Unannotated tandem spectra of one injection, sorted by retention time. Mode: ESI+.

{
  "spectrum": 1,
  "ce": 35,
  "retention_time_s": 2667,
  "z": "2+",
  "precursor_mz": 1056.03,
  "peakList": [[739.24, 18], [957.44, 32], [966.57, 30], [1373.91, 22], [1374.73, 43], [1375.78, 40], [1506.81, 13], [1648.64, 27], [1734.08, 13], [1735.02, 46], [1735.85, 38], [1960.22, 47], [1962.50, 15], [1970.21, 100], [1971.69, 18], [1977.83, 17], [1991.16, 12], [1999.70, 83]]
}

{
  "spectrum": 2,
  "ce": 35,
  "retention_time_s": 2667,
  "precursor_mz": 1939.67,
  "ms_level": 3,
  "peakList": [[1880.06, 24], [1900.10, 5], [1914.36, 3], [1919.25, 100], [1922.91, 69], [1925.72, 4], [1933.48, 12], [1935.91, 3]]
}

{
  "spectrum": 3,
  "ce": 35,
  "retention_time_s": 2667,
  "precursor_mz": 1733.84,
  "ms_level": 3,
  "peakList": [[767.84, 39], [864.31, 26], [1004.74, 38], [1105.38, 100], [1127.93, 38], [1162.80, 57], [1421.88, 29], [1463.20, 15], [1505.55, 39], [1574.91, 41], [1698.00, 50], [1707.81, 33], [1712.80, 21], [1714.88, 15]]
}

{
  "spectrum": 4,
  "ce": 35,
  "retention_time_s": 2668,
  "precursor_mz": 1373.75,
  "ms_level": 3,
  "peakList": [[422.39, 12], [521.72, 9], [557.56, 10], [566.41, 18], [723.56, 14], [725.91, 12], [767.74, 60], [799.09, 13], [819.67, 15], [880.72, 9], [945.64, 19], [1006.75, 26], [1060.61, 9], [1141.34, 24], [1173.74, 22], [1257.23, 19], [1274.88, 16], [1355.76, 100]]
}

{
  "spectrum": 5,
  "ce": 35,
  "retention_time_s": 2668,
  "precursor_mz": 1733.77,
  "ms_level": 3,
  "peakList": [[505.87, 30], [705.36, 52], [732.99, 18], [898.78, 100], [1080.10, 17], [1262.45, 23], [1546.69, 16], [1626.77, 9], [1682.59, 9], [1693.88, 9]]
}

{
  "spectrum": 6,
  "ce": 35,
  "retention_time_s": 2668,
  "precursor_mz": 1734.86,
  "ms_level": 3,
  "peakList": [[591.61, 28], [853.47, 19], [880.79, 11], [994.87, 23], [1030.17, 32], [1040.55, 44], [1109.39, 19], [1127.75, 53], [1128.70, 17], [1355.96, 16], [1361.79, 41], [1535.57, 30], [1582.82, 27], [1644.74, 13], [1688.31, 13], [1688.93, 25], [1697.69, 38], [1715.71, 100]]
}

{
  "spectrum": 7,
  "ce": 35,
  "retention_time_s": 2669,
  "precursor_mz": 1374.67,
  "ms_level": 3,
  "peakList": [[437.54, 15], [567.41, 18], [669.42, 17], [750.50, 28], [767.67, 100], [768.55, 56], [881.02, 20], [927.73, 22], [1018.09, 16], [1025.11, 18], [1155.81, 17], [1173.29, 21], [1260.87, 18], [1320.43, 26], [1337.66, 27], [1347.27, 25], [1355.63, 39], [1356.76, 90]]
}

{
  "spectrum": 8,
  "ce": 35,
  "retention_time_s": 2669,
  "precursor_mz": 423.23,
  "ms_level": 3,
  "peakList": [[169.02, 6], [197.03, 10], [292.26, 8], [310.23, 91], [324.25, 6], [354.36, 4], [378.37, 4], [395.28, 100]]
}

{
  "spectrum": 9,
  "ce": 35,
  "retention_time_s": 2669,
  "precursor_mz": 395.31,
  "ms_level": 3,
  "peakList": [[197.03, 5], [251.20, 9], [265.34, 11], [279.15, 10], [281.27, 3], [282.27, 3], [310.20, 100], [378.30, 21]]
}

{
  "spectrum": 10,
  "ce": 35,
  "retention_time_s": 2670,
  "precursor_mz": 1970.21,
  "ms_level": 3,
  "peakList": [[1815.61, 19], [1870.38, 19], [1885.08, 19], [1886.16, 8], [1899.64, 10], [1903.39, 7], [1905.58, 9], [1930.99, 19], [1936.84, 6], [1941.51, 14], [1944.42, 100], [1948.06, 25], [1952.82, 47], [1954.77, 13], [1956.17, 18], [1958.29, 10], [1962.08, 29], [1963.57, 8]]
}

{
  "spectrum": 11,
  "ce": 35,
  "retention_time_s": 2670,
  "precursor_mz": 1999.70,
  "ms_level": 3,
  "peakList": [[1883.09, 6], [1890.75, 12], [1916.94, 13], [1931.78, 100], [1945.79, 60], [1953.91, 11], [1956.23, 17], [1958.03, 14], [1959.37, 54], [1960.60, 97], [1962.03, 23], [1965.58, 25], [1970.85, 45], [1973.69, 5], [1991.71, 40], [1992.93, 91], [1995.58, 5], [1999.78, 99]]
}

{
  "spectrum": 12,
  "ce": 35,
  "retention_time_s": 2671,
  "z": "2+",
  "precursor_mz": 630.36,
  "peakList": [[485.68, 6], [494.61, 100], [508.36, 9], [551.11, 12], [565.19, 16], [574.15, 64], [576.58, 7], [599.68, 16], [608.62, 17], [612.25, 5], [621.45, 34], [622.09, 14], [667.38, 21], [668.36, 8], [911.63, 5], [980.57, 8], [998.57, 8], [999.56, 5]]
}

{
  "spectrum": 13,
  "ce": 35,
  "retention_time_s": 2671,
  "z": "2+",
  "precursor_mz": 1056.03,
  "peakList": [[378.18, 21], [738.33, 29], [956.67, 35], [965.58, 46], [1005.87, 36], [1373.70, 100], [1374.74, 30], [1488.81, 24], [1504.71, 34], [1646.84, 36], [1733.78, 84], [1735.06, 32], [1867.98, 64], [1884.76, 34], [1940.75, 32], [1942.01, 28], [1950.08, 36], [1992.74, 25]]
}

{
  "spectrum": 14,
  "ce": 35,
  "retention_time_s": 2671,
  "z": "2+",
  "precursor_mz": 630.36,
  "peakList": [[485.97, 6], [494.62, 100], [508.64, 7], [550.33, 6], [565.18, 13], [574.13, 61], [575.06, 6], [576.40, 7], [599.73, 14], [608.46, 10], [612.34, 6], [621.67, 49], [622.70, 11], [667.48, 21], [668.45, 7], [911.45, 7], [980.68, 6], [998.50, 7]]
}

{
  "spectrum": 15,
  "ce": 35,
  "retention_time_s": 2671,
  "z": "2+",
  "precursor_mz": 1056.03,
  "peakList": [[956.54, 10], [1005.37, 25], [1189.35, 12], [1373.78, 19], [1733.77, 14], [1878.59, 11], [1923.45, 7], [1944.57, 14], [1959.85, 32], [1968.63, 44], [1977.34, 8], [1980.30, 21], [1983.89, 11], [1985.61, 35], [1989.47, 9], [1992.59, 8], [1997.33, 100], [1999.64, 26]]
}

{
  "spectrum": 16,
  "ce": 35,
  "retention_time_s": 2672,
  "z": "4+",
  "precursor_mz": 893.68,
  "peakList": [[860.22, 21], [874.64, 83], [941.02, 33], [1081.05, 80], [1117.00, 52], [1886.77, 62], [1956.51, 30], [1962.12, 33], [1969.16, 38], [1971.59, 55], [1972.20, 27], [1974.70, 22], [1984.28, 37], [1985.70, 23], [1986.43, 28], [1992.24, 50], [1994.36, 49], [1998.22, 100]]
}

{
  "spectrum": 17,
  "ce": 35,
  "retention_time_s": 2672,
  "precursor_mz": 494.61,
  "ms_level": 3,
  "peakList": [[255.54, 5], [358.66, 7], [363.85, 12], [364.46, 8], [381.77, 13], [391.90, 7], [398.48, 5], [406.35, 7], [411.40, 5], [413.36, 5], [415.05, 25], [428.66, 6], [429.58, 5], [437.86, 100], [438.49, 34], [462.87, 5], [485.79, 40], [486.49, 12]]
}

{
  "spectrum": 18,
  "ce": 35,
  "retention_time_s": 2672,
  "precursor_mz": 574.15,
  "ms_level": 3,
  "peakList": [[311.36, 17], [332.34, 8], [381.26, 8], [382.01, 11], [406.62, 13], [437.88, 27], [449.25, 11], [450.78, 7], [464.27, 20], [474.01, 16], [494.06, 26], [517.76, 47], [524.60, 17], [543.48, 8], [547.04, 10], [556.33, 9], [564.87, 100], [565.64, 29]]
}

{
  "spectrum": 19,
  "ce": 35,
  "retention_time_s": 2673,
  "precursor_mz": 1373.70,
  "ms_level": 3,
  "peakList": [[368.54, 16], [553.12, 27], [603.18, 30], [638.19, 42], [645.31, 21], [665.38, 24], [666.36, 36], [844.67, 83], [880.11, 26], [955.67, 19], [1011.95, 27], [1014.82, 100], [1058.86, 12], [1163.64, 44], [1337.82, 96], [1345.60, 67], [1355.57, 64], [1356.25, 12]]
}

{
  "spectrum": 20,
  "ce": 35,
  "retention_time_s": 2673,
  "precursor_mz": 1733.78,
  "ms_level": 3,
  "peakList": [[568.93, 15], [587.47, 5], [639.88, 13], [1528.96, 15], [1538.87, 6], [1590.71, 24], [1609.57, 49], [1640.84, 26], [1661.11, 16], [1687.04, 52], [1692.89, 4], [1696.72, 7], [1705.17, 5], [1724.09, 100], [1727.72, 18]]
}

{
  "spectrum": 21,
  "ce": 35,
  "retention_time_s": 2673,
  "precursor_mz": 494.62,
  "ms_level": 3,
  "peakList": [[309.10, 11], [328.74, 8], [363.57, 14], [372.21, 7], [372.90, 12], [396.41, 10], [399.90, 19], [411.77, 16], [414.99, 23], [420.73, 9], [428.85, 39], [430.41, 7], [437.88, 64], [438.50, 38], [462.77, 7], [479.95, 32], [485.90, 100], [491.08, 7]]
}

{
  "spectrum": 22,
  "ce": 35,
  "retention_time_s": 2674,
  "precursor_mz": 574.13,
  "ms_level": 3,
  "peakList": [[298.75, 34], [316.33, 16], [320.39, 26], [382.86, 17], [438.32, 68], [473.96, 27], [500.81, 30], [508.97, 14], [517.36, 94], [518.03, 100], [524.22, 14], [543.13, 62], [552.39, 33], [553.06, 19], [556.55, 15], [559.90, 13], [565.10, 22], [566.00, 24]]
}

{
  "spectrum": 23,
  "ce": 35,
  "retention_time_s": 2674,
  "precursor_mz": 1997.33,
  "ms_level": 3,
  "peakList": [[1870.63, 7], [1873.02, 5], [1881.48, 7], [1900.73, 14], [1916.63, 100], [1922.41, 8], [1924.98, 4], [1927.96, 6], [1951.80, 24], [1953.12, 9], [1953.79, 5], [1960.94, 4], [1967.92, 23], [1971.22, 5], [1976.33, 6], [1986.18, 5], [1988.12, 21], [1992.10, 5]]
}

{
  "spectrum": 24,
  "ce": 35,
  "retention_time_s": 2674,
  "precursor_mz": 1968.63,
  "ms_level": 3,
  "peakList": [[1775.53, 8], [1865.62, 7], [1870.35, 12], [1899.78, 11], [1902.74, 53], [1911.02, 7], [1920.99, 10], [1923.35, 41], [1925.98, 10], [1934.05, 22], [1940.73, 11], [1946.86, 11], [1953.97, 100], [1956.18, 18], [1961.03, 7], [1961.77, 10], [1963.66, 18], [1968.43, 55]]
}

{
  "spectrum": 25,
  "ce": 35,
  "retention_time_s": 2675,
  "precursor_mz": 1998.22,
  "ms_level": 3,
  "peakList": [[1912.69, 36], [1921.85, 54], [1924.62, 43], [1940.99, 38], [1951.36, 39], [1952.61, 63], [1957.47, 64], [1960.80, 66], [1963.52, 38], [1965.05, 89], [1973.60, 52], [1976.26, 40], [1977.21, 76], [1977.91, 79], [1978.67, 100], [1983.05, 100], [1988.29, 56], [1990.39, 42]]
}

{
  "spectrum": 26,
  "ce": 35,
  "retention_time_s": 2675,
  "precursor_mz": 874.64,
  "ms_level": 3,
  "peakList": [[837.99, 100], [841.57, 9], [849.46, 10]]
}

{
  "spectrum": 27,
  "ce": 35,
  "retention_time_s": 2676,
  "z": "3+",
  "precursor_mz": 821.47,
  "peakList": [[508.21, 10], [607.31, 14], [625.46, 5], [744.99, 43], [809.66, 3], [919.77, 100], [969.32, 36], [1018.59, 9], [1019.28, 5], [1116.98, 4], [1925.02, 3], [1955.05, 5], [1956.96, 26], [1964.88, 8], [1968.77, 6], [1977.70, 6], [1994.35, 10], [1999.95, 9]]
}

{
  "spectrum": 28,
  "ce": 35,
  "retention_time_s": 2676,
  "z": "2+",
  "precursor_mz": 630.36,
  "peakList": [[437.81, 6], [485.98, 7], [494.56, 100], [550.82, 13], [551.56, 6], [564.95, 6], [574.20, 68], [576.45, 10], [599.67, 10], [608.32, 12], [609.03, 7], [621.68, 62], [667.39, 25], [668.53, 8], [911.53, 7], [912.51, 6], [980.53, 7], [998.62, 13]]
}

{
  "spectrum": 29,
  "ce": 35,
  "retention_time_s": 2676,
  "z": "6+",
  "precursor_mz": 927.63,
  "peakList": [[850.13, 21], [884.39, 18], [905.59, 81], [998.87, 20], [1028.31, 50], [1055.75, 22], [1061.04, 71], [1077.55, 75], [1078.49, 35], [1285.25, 28], [1915.48, 58], [1950.57, 18], [1953.14, 53], [1955.14, 24], [1957.06, 18], [1990.24, 23], [1992.38, 24], [1993.24, 100]]
}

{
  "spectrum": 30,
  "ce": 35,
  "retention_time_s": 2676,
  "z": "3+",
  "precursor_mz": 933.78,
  "peakList": [[667.39, 24], [865.76, 26], [874.77, 25], [896.32, 24], [1010.17, 26], [1052.62, 24], [1067.19, 54], [1212.90, 73], [1961.51, 79], [1965.30, 93], [1972.73, 61], [1979.15, 20], [1987.76, 22], [1989.77, 23], [1991.96, 100], [1993.12, 22], [1993.92, 28], [1995.29, 48]]
}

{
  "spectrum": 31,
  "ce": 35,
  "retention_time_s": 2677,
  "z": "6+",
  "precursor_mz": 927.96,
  "peakList": [[884.36, 47], [905.63, 100], [978.32, 40], [999.00, 60], [1022.84, 32], [1028.59, 93], [1055.58, 46], [1056.24, 39], [1060.98, 75], [1077.80, 47], [1248.50, 33], [1937.34, 77], [1954.07, 33], [1961.92, 69], [1965.08, 37], [1970.18, 56], [1993.71, 28], [1995.63, 59]]
}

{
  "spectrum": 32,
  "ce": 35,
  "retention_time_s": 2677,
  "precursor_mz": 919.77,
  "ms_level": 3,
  "peakList": [[453.06, 12], [583.51, 19], [661.92, 14], [737.41, 10], [746.59, 61], [755.64, 9], [809.51, 19], [810.52, 51], [811.29, 22], [817.58, 17], [861.21, 11], [866.25, 100], [871.23, 19], [875.20, 44], [884.71, 16], [908.36, 13], [909.63, 13], [910.84, 10]]
}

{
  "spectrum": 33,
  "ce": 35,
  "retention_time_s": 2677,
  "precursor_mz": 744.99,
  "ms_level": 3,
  "peakList": [[279.70, 8], [296.06, 57], [367.44, 32], [395.12, 100], [396.04, 19], [515.46, 4], [583.97, 10], [613.54, 43], [619.81, 10], [628.57, 12], [661.62, 14], [662.90, 7], [707.02, 4], [708.44, 25], [737.70, 14]]
}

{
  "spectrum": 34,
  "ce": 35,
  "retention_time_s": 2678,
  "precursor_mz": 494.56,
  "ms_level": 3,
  "peakList": [[285.87, 5], [328.68, 8], [332.43, 4], [357.34, 5], [357.95, 7], [358.80, 7], [363.78, 13], [372.38, 25], [376.60, 5], [394.44, 11], [395.35, 18], [415.22, 8], [419.80, 10], [428.82, 28], [438.15, 100], [476.86, 7], [479.58, 20], [486.09, 31]]
}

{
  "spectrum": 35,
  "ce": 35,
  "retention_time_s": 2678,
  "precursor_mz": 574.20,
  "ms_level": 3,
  "peakList": [[336.21, 7], [374.48, 8], [417.20, 15], [438.08, 100], [450.95, 11], [463.20, 11], [464.48, 7], [473.44, 7], [477.21, 6], [508.69, 20], [517.48, 92], [518.11, 26], [543.26, 37], [552.00, 14], [553.00, 14], [555.88, 6], [559.29, 13], [565.06, 38]]
}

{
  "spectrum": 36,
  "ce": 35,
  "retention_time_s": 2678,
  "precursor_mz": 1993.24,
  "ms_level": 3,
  "peakList": [[1885.28, 5], [1890.19, 5], [1910.22, 14], [1924.16, 4], [1933.50, 8], [1936.69, 30], [1946.03, 7], [1950.56, 10], [1954.41, 9], [1955.45, 9], [1961.08, 6], [1971.48, 50], [1974.58, 21], [1984.35, 100], [1985.72, 17], [1986.96, 11], [1988.07, 17], [1990.82, 14]]
}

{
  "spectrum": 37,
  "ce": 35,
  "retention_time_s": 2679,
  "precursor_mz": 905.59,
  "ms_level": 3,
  "peakList": [[744.78, 100]]
}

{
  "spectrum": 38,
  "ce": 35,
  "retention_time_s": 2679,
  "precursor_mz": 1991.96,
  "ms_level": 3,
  "peakList": [[1829.58, 21], [1850.40, 15], [1897.64, 28], [1911.98, 34], [1914.27, 55], [1918.64, 16], [1923.17, 19], [1933.46, 23], [1937.53, 34], [1939.88, 38], [1945.60, 100], [1949.92, 54], [1955.03, 32], [1957.25, 26], [1968.88, 29], [1978.90, 23], [1979.90, 13], [1983.28, 23]]
}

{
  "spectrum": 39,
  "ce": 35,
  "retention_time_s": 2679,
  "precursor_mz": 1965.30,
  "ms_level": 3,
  "peakList": [[1719.54, 21], [1796.12, 27], [1828.70, 19], [1831.84, 14], [1851.30, 20], [1866.31, 16], [1882.33, 20], [1913.38, 25], [1914.54, 100], [1915.66, 15], [1922.54, 84], [1927.71, 50], [1932.57, 16], [1942.92, 50], [1945.11, 16], [1955.28, 22], [1961.60, 13], [1965.41, 42]]
}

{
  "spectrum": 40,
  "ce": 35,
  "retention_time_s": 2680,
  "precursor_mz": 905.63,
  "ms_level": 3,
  "peakList": [[416.37, 9], [451.56, 8], [632.85, 8], [884.12, 100]]
}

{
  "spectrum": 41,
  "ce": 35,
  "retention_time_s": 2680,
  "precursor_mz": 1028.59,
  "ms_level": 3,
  "peakList": [[498.32, 7], [560.47, 13], [696.43, 6], [815.65, 22], [896.43, 18], [915.28, 21], [918.50, 24], [926.63, 11], [937.93, 28], [998.31, 8], [1003.21, 29], [1008.84, 100], [1013.36, 3]]
}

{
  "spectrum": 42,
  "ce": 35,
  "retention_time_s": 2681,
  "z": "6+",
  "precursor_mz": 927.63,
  "peakList": [[884.38, 21], [905.68, 38], [999.03, 18], [1015.21, 14], [1022.78, 22], [1028.46, 32], [1056.04, 25], [1060.98, 29], [1078.25, 21], [1285.28, 21], [1930.11, 100], [1935.83, 14], [1945.04, 24], [1962.04, 18], [1962.96, 26], [1968.30, 18], [1975.00, 17], [1978.89, 13]]
}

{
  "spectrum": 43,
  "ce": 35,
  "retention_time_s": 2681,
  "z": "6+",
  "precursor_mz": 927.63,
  "peakList": [[850.27, 35], [998.94, 27], [1014.87, 25], [1028.27, 31], [1055.72, 33], [1077.53, 100], [1078.44, 39], [1285.06, 26], [1835.47, 32], [1866.15, 34], [1920.33, 67], [1955.92, 72], [1979.43, 29], [1984.50, 96], [1987.42, 25], [1988.41, 35], [1995.71, 59], [1996.62, 32]]
}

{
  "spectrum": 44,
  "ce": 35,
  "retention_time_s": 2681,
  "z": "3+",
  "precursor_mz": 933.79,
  "peakList": [[667.37, 16], [781.39, 13], [824.14, 17], [874.70, 14], [884.30, 14], [890.39, 17], [896.47, 15], [922.05, 12], [1009.92, 11], [1067.18, 32], [1153.73, 16], [1212.83, 71], [1909.11, 13], [1912.68, 13], [1961.47, 12], [1970.19, 100], [1971.35, 26], [1994.91, 21]]
}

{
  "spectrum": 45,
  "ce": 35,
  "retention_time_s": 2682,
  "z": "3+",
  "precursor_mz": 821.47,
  "peakList": [[508.27, 9], [607.29, 13], [625.46, 7], [745.04, 44], [809.75, 5], [919.78, 100], [969.32, 34], [1018.86, 11], [1117.03, 6], [1880.73, 5], [1907.78, 12], [1931.48, 4], [1945.33, 6], [1955.19, 4], [1973.34, 11], [1989.34, 6], [1994.13, 10], [1999.10, 7]]
}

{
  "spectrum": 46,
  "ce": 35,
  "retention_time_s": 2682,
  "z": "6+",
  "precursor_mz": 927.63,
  "peakList": [[884.33, 83], [905.73, 71], [973.40, 24], [978.46, 32], [998.92, 54], [1015.11, 43], [1022.82, 42], [1028.62, 100], [1055.74, 66], [1061.10, 86], [1078.01, 44], [1086.66, 27], [1248.38, 44], [1285.22, 30], [1922.69, 26], [1948.98, 29], [1967.59, 25], [1993.70, 46]]
}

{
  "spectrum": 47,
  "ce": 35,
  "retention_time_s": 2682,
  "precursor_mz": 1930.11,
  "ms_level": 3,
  "peakList": [[930.71, 3], [1826.19, 5], [1832.50, 7], [1836.75, 4], [1859.94, 5], [1861.59, 3], [1871.15, 16], [1877.59, 15], [1885.47, 15], [1888.46, 5], [1894.02, 6], [1896.10, 13], [1905.48, 4], [1907.34, 5], [1913.09, 12], [1916.13, 100], [1921.61, 8], [1930.33, 7]]
}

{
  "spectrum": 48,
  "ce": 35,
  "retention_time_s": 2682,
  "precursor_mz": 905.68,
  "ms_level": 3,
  "peakList": [[293.18, 96], [894.90, 100]]
}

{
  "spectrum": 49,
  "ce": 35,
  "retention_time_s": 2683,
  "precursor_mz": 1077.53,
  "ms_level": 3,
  "peakList": [[295.88, 14], [340.84, 11], [408.44, 24], [811.09, 35], [866.62, 17], [875.12, 51], [896.58, 12], [936.13, 16], [952.27, 50], [971.60, 78], [975.84, 45], [984.91, 76], [988.50, 45], [1011.74, 32], [1019.71, 67], [1020.36, 100], [1036.99, 59], [1045.24, 49]]
}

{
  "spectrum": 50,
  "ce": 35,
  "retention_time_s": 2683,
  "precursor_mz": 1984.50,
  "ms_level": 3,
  "peakList": [[1882.21, 17], [1893.78, 67], [1916.57, 30], [1929.29, 9], [1930.98, 9], [1934.43, 13], [1949.60, 100], [1954.58, 22], [1955.34, 21], [1957.49, 33], [1961.12, 16], [1961.84, 20], [1970.22, 12], [1972.45, 14], [1974.90, 25], [1980.16, 91], [1981.72, 10], [1982.61, 20]]
}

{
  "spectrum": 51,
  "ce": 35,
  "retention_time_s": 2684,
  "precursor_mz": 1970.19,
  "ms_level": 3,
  "peakList": [[1811.69, 17], [1865.07, 6], [1892.05, 9], [1910.14, 14], [1911.29, 9], [1913.08, 36], [1913.71, 14], [1928.25, 27], [1930.27, 13], [1933.81, 7], [1934.97, 13], [1938.59, 13], [1944.59, 100], [1945.75, 37], [1946.56, 11], [1957.58, 15], [1962.53, 8], [1966.04, 33]]
}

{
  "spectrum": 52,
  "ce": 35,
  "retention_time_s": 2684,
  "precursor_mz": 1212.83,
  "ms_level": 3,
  "peakList": [[711.43, 16], [862.43, 17], [912.82, 12], [941.86, 22], [962.70, 29], [1006.18, 21], [1023.60, 37], [1027.27, 14], [1040.43, 24], [1050.66, 20], [1130.21, 48], [1136.39, 21], [1144.57, 26], [1147.30, 11], [1163.08, 17], [1173.48, 38], [1186.30, 31], [1195.06, 100]]
}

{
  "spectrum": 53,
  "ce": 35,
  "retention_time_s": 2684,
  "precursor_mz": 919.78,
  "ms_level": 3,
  "peakList": [[453.28, 10], [471.36, 6], [553.00, 8], [583.41, 15], [584.39, 7], [596.48, 6], [603.00, 11], [661.59, 6], [737.34, 18], [738.10, 10], [746.48, 17], [747.12, 12], [809.56, 8], [810.60, 83], [866.22, 100], [871.22, 8], [875.23, 59], [910.65, 11]]
}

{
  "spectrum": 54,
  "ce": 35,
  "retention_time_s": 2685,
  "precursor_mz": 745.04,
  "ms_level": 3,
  "peakList": [[245.31, 18], [296.33, 92], [367.52, 100], [392.63, 58], [395.14, 90], [396.44, 25], [572.42, 41], [586.47, 27], [613.75, 29], [728.55, 23]]
}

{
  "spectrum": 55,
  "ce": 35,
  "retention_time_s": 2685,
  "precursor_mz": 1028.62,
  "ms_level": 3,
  "peakList": [[607.36, 12], [731.97, 15], [793.42, 15], [919.50, 8], [920.64, 3], [933.39, 25], [937.67, 40], [965.25, 28], [966.38, 58], [1004.73, 17], [1006.70, 62], [1008.82, 100]]
}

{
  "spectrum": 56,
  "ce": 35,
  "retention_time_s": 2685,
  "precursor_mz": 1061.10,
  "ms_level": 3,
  "peakList": [[823.53, 15], [1015.01, 100], [1018.32, 57], [1036.07, 32]]
}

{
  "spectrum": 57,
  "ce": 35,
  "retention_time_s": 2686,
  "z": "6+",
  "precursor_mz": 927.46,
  "peakList": [[884.49, 10], [905.54, 7], [998.98, 9], [1028.51, 9], [1061.06, 14], [1077.92, 12], [1078.65, 21], [1892.12, 14], [1909.87, 11], [1920.44, 16], [1951.68, 9], [1961.70, 9], [1974.93, 10], [1979.54, 25], [1980.70, 100], [1982.94, 13], [1988.24, 8], [1989.28, 15]]
}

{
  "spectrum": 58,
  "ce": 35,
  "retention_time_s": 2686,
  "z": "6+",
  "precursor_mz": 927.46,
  "peakList": [[884.27, 49], [905.57, 35], [973.39, 15], [978.56, 12], [999.15, 16], [1015.05, 15], [1023.01, 26], [1028.59, 68], [1055.91, 21], [1061.03, 33], [1077.88, 19], [1248.57, 19], [1285.35, 18], [1939.14, 84], [1949.42, 18], [1964.25, 100], [1968.86, 26], [1982.14, 23]]
}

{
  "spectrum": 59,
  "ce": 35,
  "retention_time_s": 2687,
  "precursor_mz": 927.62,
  "peakList": [[369.29, 31], [555.26, 44], [558.97, 22], [757.94, 23], [783.34, 24], [812.80, 50], [827.68, 26], [847.48, 32], [850.55, 32], [861.03, 46], [870.68, 73], [881.62, 52], [887.25, 40], [898.52, 100], [909.24, 26], [910.12, 22], [912.03, 50], [918.61, 25]]
}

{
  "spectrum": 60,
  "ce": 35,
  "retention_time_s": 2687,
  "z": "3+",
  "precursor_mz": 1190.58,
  "peakList": [[1132.66, 7], [1158.62, 5], [1671.30, 25], [1672.00, 7], [1838.14, 41], [1878.97, 10], [1896.65, 6], [1906.79, 17], [1909.97, 15], [1919.30, 7], [1924.86, 5], [1947.86, 10], [1968.00, 14], [1969.55, 5], [1970.47, 13], [1987.40, 100], [1993.80, 16], [1995.72, 8]]
}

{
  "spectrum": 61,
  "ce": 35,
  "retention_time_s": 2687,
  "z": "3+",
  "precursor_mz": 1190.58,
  "peakList": [[1104.66, 10], [1156.23, 10], [1157.04, 9], [1343.85, 13], [1910.24, 29], [1945.80, 22], [1959.00, 31], [1960.79, 10], [1963.29, 15], [1967.77, 11], [1973.77, 34], [1974.64, 96], [1976.43, 25], [1987.96, 96], [1989.59, 14], [1990.88, 29], [1993.64, 100], [1996.44, 21]]
}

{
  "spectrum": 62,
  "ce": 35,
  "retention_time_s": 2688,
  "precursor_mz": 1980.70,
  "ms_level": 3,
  "peakList": [[1803.64, 5], [1877.84, 7], [1887.32, 4], [1921.15, 7], [1922.02, 50], [1924.61, 6], [1928.42, 20], [1930.98, 11], [1942.00, 8], [1945.02, 11], [1953.40, 14], [1954.67, 100], [1966.68, 17], [1969.45, 31], [1974.60, 29], [1975.84, 30], [1977.49, 8], [1978.91, 5]]
}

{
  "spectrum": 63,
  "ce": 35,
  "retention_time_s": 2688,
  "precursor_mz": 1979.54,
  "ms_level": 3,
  "peakList": [[1711.40, 4], [1805.91, 38], [1881.73, 3], [1906.09, 5], [1909.90, 50], [1923.66, 14], [1926.81, 5], [1929.05, 21], [1941.59, 3], [1942.82, 6], [1957.69, 100], [1959.17, 21], [1961.34, 6], [1962.41, 7], [1968.60, 33], [1970.10, 17], [1970.97, 4], [1974.43, 37]]
}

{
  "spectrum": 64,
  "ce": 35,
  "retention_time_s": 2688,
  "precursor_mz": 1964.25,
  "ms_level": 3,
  "peakList": [[1840.63, 9], [1843.02, 6], [1845.34, 5], [1878.56, 14], [1882.38, 15], [1895.20, 9], [1897.23, 8], [1919.80, 16], [1928.92, 8], [1935.08, 18], [1938.33, 66], [1943.74, 15], [1944.79, 7], [1952.22, 100], [1953.62, 42], [1958.23, 5], [1958.90, 18], [1959.71, 8]]
}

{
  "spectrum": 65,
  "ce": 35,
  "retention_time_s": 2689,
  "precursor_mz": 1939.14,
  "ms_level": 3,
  "peakList": [[1630.29, 5], [1840.59, 6], [1860.29, 22], [1861.33, 12], [1874.82, 20], [1883.55, 100], [1885.77, 8], [1893.03, 5], [1893.93, 16], [1898.01, 7], [1899.38, 15], [1902.66, 7], [1907.61, 57], [1920.02, 11], [1926.00, 12], [1929.55, 8], [1933.87, 8], [1936.21, 17]]
}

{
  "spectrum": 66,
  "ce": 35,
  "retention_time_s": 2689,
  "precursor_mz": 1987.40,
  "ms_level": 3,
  "peakList": [[1795.47, 6], [1897.70, 6], [1906.35, 45], [1910.89, 28], [1916.89, 5], [1928.11, 5], [1929.79, 17], [1931.40, 27], [1933.32, 5], [1938.99, 20], [1942.29, 10], [1945.10, 5], [1945.77, 15], [1954.91, 12], [1959.62, 20], [1963.17, 32], [1966.14, 4], [1987.32, 100]]
}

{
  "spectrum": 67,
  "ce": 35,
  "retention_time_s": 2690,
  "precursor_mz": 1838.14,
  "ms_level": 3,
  "peakList": [[586.42, 78], [1568.59, 77], [1579.41, 16], [1589.29, 54], [1629.73, 21], [1684.21, 30], [1699.74, 45], [1776.18, 19], [1779.76, 24], [1794.94, 100], [1797.35, 43], [1801.39, 85], [1805.85, 76], [1812.31, 79], [1822.36, 28], [1829.16, 16], [1829.87, 25], [1834.67, 33]]
}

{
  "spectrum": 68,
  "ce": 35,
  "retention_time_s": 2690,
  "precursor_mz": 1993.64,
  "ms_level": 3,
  "peakList": [[1828.99, 14], [1888.81, 35], [1910.76, 6], [1918.05, 8], [1922.94, 13], [1923.66, 7], [1926.39, 12], [1932.10, 12], [1938.18, 4], [1954.84, 100], [1971.02, 7], [1973.78, 6], [1977.65, 7], [1979.34, 23], [1983.60, 12], [1986.09, 9], [1989.25, 17], [1992.05, 5]]
}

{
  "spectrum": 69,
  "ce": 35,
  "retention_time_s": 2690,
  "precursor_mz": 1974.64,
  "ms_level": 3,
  "peakList": [[1726.04, 16], [1850.16, 58], [1884.63, 17], [1893.27, 19], [1895.65, 20], [1909.45, 51], [1910.97, 29], [1914.04, 65], [1923.50, 17], [1931.22, 38], [1933.24, 45], [1952.77, 59], [1957.83, 26], [1962.19, 17], [1963.96, 100], [1967.99, 22], [1972.55, 91], [1974.86, 21]]
}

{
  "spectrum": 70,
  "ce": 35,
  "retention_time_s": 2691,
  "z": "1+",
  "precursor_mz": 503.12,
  "peakList": [[255.14, 100]]
}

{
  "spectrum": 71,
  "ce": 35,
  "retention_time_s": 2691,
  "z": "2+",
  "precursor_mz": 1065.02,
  "peakList": [[415.21, 15], [945.41, 7], [951.20, 98], [954.08, 10], [963.21, 23], [1479.50, 9], [1486.62, 8], [1583.71, 9], [1714.77, 100], [1715.82, 40], [1868.36, 9], [1920.76, 11], [1924.01, 16], [1941.71, 9], [1956.60, 8], [1969.75, 17], [1975.23, 12], [1993.43, 15]]
}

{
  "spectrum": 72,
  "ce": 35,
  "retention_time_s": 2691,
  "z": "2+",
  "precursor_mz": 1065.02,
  "peakList": [[415.42, 15], [951.09, 86], [963.06, 23], [1047.25, 17], [1479.75, 11], [1714.75, 100], [1920.69, 17], [1942.48, 51], [1952.13, 12], [1957.74, 35], [1960.43, 15], [1967.18, 21], [1968.87, 11], [1978.46, 12], [1982.07, 13], [1986.96, 80], [1995.54, 27], [1999.44, 22]]
}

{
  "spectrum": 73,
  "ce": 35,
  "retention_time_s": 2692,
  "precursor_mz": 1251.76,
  "peakList": [[474.35, 66], [656.51, 28], [684.44, 89], [685.54, 28], [910.90, 42], [977.46, 35], [1055.54, 29], [1078.45, 49], [1093.00, 59], [1148.87, 42], [1161.30, 35], [1181.38, 28], [1192.74, 42], [1198.22, 41], [1209.84, 86], [1216.18, 100], [1216.83, 84], [1233.19, 33]]
}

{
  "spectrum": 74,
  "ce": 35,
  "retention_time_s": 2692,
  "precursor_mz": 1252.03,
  "peakList": [[474.22, 39], [684.37, 65], [685.34, 27], [1091.72, 25], [1092.94, 40], [1148.17, 36], [1161.45, 28], [1175.17, 25], [1180.87, 39], [1181.63, 18], [1192.73, 20], [1200.03, 44], [1202.72, 17], [1209.53, 24], [1210.91, 16], [1216.47, 100], [1217.19, 17], [1223.36, 25]]
}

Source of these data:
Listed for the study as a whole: food metagenome, blank sample
Acquired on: LTQ-FT (Thermo Fisher Scientific)
Run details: organism: food metagenome; food: Pork hum
Data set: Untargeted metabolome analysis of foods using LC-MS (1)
